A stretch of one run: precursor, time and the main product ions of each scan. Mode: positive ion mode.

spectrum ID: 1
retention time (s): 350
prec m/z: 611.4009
339.2508 / 100
340.2513 / 16
295.1612 / 11
317.2106 / 10
313.1722 / 8
293.2067 / 7
301.1823 / 7
339.1957 / 6
344.2261 / 6
269.9154 / 5
353.1602 / 5
341.2605 / 4
609.3646 / 4
460.7394 / 4

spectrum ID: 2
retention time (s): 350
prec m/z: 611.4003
339.2510 / 100
317.2098 / 51
340.2544 / 25
318.2105 / 17
295.1565 / 12
341.2601 / 7
313.1703 / 7
339.1891 / 7
281.1398 / 6
315.1949 / 6
483.3601 / 4
608.3749 / 4
371.1758 / 4
319.2210 / 4

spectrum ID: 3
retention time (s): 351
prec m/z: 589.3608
317.2089 / 100
351.1825 / 21
318.2128 / 19
333.1732 / 19
336.7425 / 10
319.2149 / 10
336.2428 / 8
352.1903 / 8
430.2779 / 8
334.1706 / 6
333.2748 / 6
135.0516 / 6
273.1884 / 6
441.2281 / 6

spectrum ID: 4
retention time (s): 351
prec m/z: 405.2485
293.2097 / 100
403.2540 / 97
269.2102 / 72
294.2085 / 71
337.2795 / 62
137.0582 / 56
135.1243 / 54
327.1790 / 54
203.8700 / 52
171.1080 / 50
277.2178 / 50
268.1561 / 48
109.1094 / 47
205.0851 / 47

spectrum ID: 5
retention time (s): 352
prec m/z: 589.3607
317.2089 / 100
318.2102 / 22
333.1748 / 21
351.1854 / 10
334.1788 / 7
352.1884 / 5
331.1927 / 5
279.1863 / 5
369.1926 / 4
293.2087 / 4
247.1351 / 3
316.1986 / 3
587.3590 / 3
336.2423 / 3

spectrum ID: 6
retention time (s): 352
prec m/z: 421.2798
419.2405 / 100
263.1313 / 34
333.1677 / 32
313.1696 / 30
288.1368 / 27
202.1404 / 25
167.0719 / 25
377.1759 / 24
290.7031 / 23
418.2755 / 23
229.1268 / 22
277.2166 / 21
314.1847 / 21
345.0353 / 21

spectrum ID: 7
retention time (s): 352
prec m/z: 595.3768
339.1919 / 100
339.2505 / 83
301.1753 / 42
340.1933 / 23
340.2539 / 21
341.2020 / 11
337.1710 / 10
302.1797 / 10
279.1972 / 5
575.3850 / 5
593.3978 / 4
341.2565 / 4
357.1999 / 3
373.1978 / 3

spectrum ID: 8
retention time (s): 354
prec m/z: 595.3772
339.1911 / 100
301.1733 / 34
340.1931 / 17
339.2498 / 12
302.1790 / 8
340.2556 / 5
593.4034 / 5
333.1757 / 4
575.3820 / 4
341.1920 / 4
207.0962 / 3
322.2347 / 3
279.1923 / 3
293.2054 / 3

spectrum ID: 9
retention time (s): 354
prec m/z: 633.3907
339.1913 / 100
317.2092 / 52
339.2515 / 39
340.1924 / 27
340.2511 / 22
318.2091 / 10
552.3563 / 8
631.4199 / 7
380.2705 / 7
279.1924 / 6
337.2390 / 5
447.8277 / 5
375.2538 / 5
141.0970 / 5

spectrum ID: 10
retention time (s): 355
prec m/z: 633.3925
339.1910 / 100
339.2509 / 19
340.1953 / 16
317.2045 / 16
375.2523 / 15
258.2859 / 11
380.2800 / 11
321.2361 / 9
351.1888 / 9
377.2257 / 8
392.8292 / 8
301.1991 / 8
631.4239 / 7
156.0595 / 7

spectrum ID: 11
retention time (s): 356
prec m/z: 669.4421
397.2929 / 100
375.2508 / 58
555.3525 / 48
301.1740 / 44
651.4476 / 29
398.2971 / 29
373.2348 / 24
389.2312 / 24
296.1629 / 23
652.4541 / 22
281.1388 / 19
556.3608 / 19
317.2059 / 18
295.1882 / 18

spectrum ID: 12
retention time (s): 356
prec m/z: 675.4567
301.1761 / 100
302.1770 / 23
409.2914 / 23
397.2939 / 10
410.2914 / 7
381.1949 / 6
407.2751 / 6
398.2953 / 6
376.1636 / 6
417.1810 / 6
594.4146 / 5
339.1798 / 5
375.2483 / 5
405.2507 / 5

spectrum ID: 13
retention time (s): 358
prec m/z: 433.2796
431.2750 / 100
431.2412 / 50
165.1685 / 39
243.0814 / 36
193.0822 / 33
304.7150 / 33
226.9508 / 32
304.1732 / 32
139.1347 / 30
233.1141 / 30
157.1029 / 29
373.2152 / 29
155.0195 / 28
244.0691 / 28

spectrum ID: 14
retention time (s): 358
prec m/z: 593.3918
321.2392 / 100
301.1759 / 74
339.1873 / 73
293.2133 / 39
337.2017 / 38
339.2490 / 31
302.1720 / 17
590.3783 / 15
295.1568 / 15
319.1940 / 15
338.2054 / 15
591.4119 / 14
453.2049 / 14
591.3601 / 13

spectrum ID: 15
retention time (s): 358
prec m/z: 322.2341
131.0445 / 100
320.2218 / 95
278.1842 / 93
279.1862 / 93
297.1861 / 93
233.1566 / 92
279.0844 / 92
241.0966 / 88
242.1731 / 88
316.0603 / 78
133.0983 / 76
204.1483 / 76
265.1758 / 75
281.1461 / 73

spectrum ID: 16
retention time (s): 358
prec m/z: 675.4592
301.1734 / 100
302.1804 / 26
380.2719 / 14
407.2771 / 12
295.1878 / 10
421.2255 / 9
373.2346 / 9
409.2915 / 8
397.2931 / 7
379.2866 / 7
305.1678 / 6
296.1982 / 6
400.2876 / 6
442.2608 / 6

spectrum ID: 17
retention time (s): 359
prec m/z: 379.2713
279.1947 / 100
330.2373 / 47
376.2547 / 41
301.1765 / 39
206.1111 / 37
313.1634 / 34
295.1548 / 34
362.2676 / 32
377.2642 / 32
263.1369 / 25
281.1381 / 22
365.1600 / 17
280.1953 / 14
326.1881 / 13

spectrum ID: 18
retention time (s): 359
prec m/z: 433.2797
431.2738 / 100
430.2277 / 86
389.1956 / 78
362.0900 / 60
179.1726 / 59
371.2240 / 59
277.2258 / 58
326.1881 / 58
140.0376 / 57
292.2181 / 57
301.1599 / 57
136.9765 / 56
263.1359 / 56
233.1173 / 55

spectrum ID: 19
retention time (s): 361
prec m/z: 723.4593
373.2362 / 100
375.2499 / 27
374.2376 / 23
376.2537 / 4
331.1886 / 4

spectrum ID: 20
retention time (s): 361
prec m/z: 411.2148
375.2502 / 100
376.2525 / 23
409.2919 / 21
377.2552 / 4
199.0960 / 3
301.1720 / 3
333.2062 / 3
364.2148 / 3
369.1947 / 3
357.2393 / 3
408.2685 / 2
313.1695 / 2
107.0920 / 2
338.2120 / 2

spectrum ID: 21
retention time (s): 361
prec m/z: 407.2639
375.2501 / 100
405.2610 / 33
275.2062 / 20
357.2347 / 19
195.1369 / 18
313.2610 / 16
370.7373 / 16
263.1285 / 16
291.1925 / 14
207.1851 / 14
331.1690 / 14
285.1548 / 13
271.0970 / 13
363.1967 / 13

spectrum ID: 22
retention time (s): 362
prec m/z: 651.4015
301.1764 / 100
375.2479 / 31
302.1772 / 21
648.4141 / 10
376.2533 / 9
295.1599 / 9
263.1319 / 8
647.4094 / 8
373.2396 / 7
341.1244 / 6
187.0766 / 6
349.1785 / 6
354.1890 / 5
587.3863 / 5

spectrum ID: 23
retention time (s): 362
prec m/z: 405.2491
279.1313 / 100
215.1679 / 99
257.1880 / 94
294.2119 / 93
402.2643 / 85
373.2273 / 83
275.2029 / 80
276.1981 / 78
317.2478 / 78
135.0849 / 69
155.1089 / 68
375.2344 / 68
165.0051 / 65
387.1783 / 64

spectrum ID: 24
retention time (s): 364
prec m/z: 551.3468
279.1932 / 100
295.1586 / 48
293.2105 / 37
313.1681 / 33
263.1303 / 30
281.1439 / 19
280.1963 / 16
264.1373 / 15
296.1603 / 12
294.2115 / 10
282.1483 / 6
314.1783 / 6
208.7609 / 5
91.1225 / 5

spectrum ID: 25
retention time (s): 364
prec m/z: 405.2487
374.2422 / 100
275.1988 / 87
164.1030 / 80
346.2363 / 63
257.1946 / 49
237.1825 / 48
155.1053 / 46
173.1193 / 40
177.1325 / 40
317.2474 / 39
195.1341 / 38
318.2530 / 37
293.2110 / 34
99.0818 / 30

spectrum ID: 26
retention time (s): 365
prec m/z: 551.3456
279.1929 / 100
295.1574 / 43
313.1652 / 38
293.2108 / 32
263.1325 / 31
280.1937 / 18
281.1420 / 16
549.3502 / 9
296.1680 / 8
251.1350 / 8
294.2102 / 6
315.1716 / 6
253.2259 / 5
267.1631 / 5

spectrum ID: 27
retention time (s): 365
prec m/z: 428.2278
263.1305 / 100
177.0878 / 90
255.1108 / 68
249.1194 / 55
230.0978 / 54
98.9828 / 52
317.1832 / 51
331.2000 / 51
207.0621 / 50
267.1533 / 47
313.1802 / 46
326.2064 / 46
153.0585 / 45
273.1555 / 45

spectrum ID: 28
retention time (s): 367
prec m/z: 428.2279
229.1175 / 100
225.0838 / 71
391.2214 / 65
246.0910 / 63
426.3013 / 61
180.0714 / 60
258.1196 / 57
291.2730 / 57
141.1325 / 55
160.0878 / 55
255.1066 / 52
379.2731 / 51
405.0557 / 51
263.0799 / 50

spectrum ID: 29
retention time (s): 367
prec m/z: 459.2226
399.2127 / 100
339.1915 / 26
400.2168 / 25
311.1925 / 17
340.1983 / 13
275.1966 / 11
149.0982 / 10
181.1305 / 10
223.1324 / 9
195.0616 / 8
176.1592 / 8
335.2646 / 7
413.2218 / 7
165.1225 / 7

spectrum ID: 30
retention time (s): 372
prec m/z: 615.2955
597.3033 / 100
463.2444 / 44
393.1865 / 39
345.2342 / 38
437.2668 / 37
598.3033 / 29
362.2726 / 24
267.0826 / 23
301.1773 / 20
157.0433 / 18
357.1466 / 18
281.1266 / 17
293.2092 / 16
613.3439 / 15

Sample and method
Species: Cyanobacteria
Instrument: maXis
Preparation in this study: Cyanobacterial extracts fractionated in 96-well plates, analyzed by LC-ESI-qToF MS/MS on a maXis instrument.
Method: LC-ESI-qToF MS/MS, maXis
Dataset: Cyanobacteria
Accession: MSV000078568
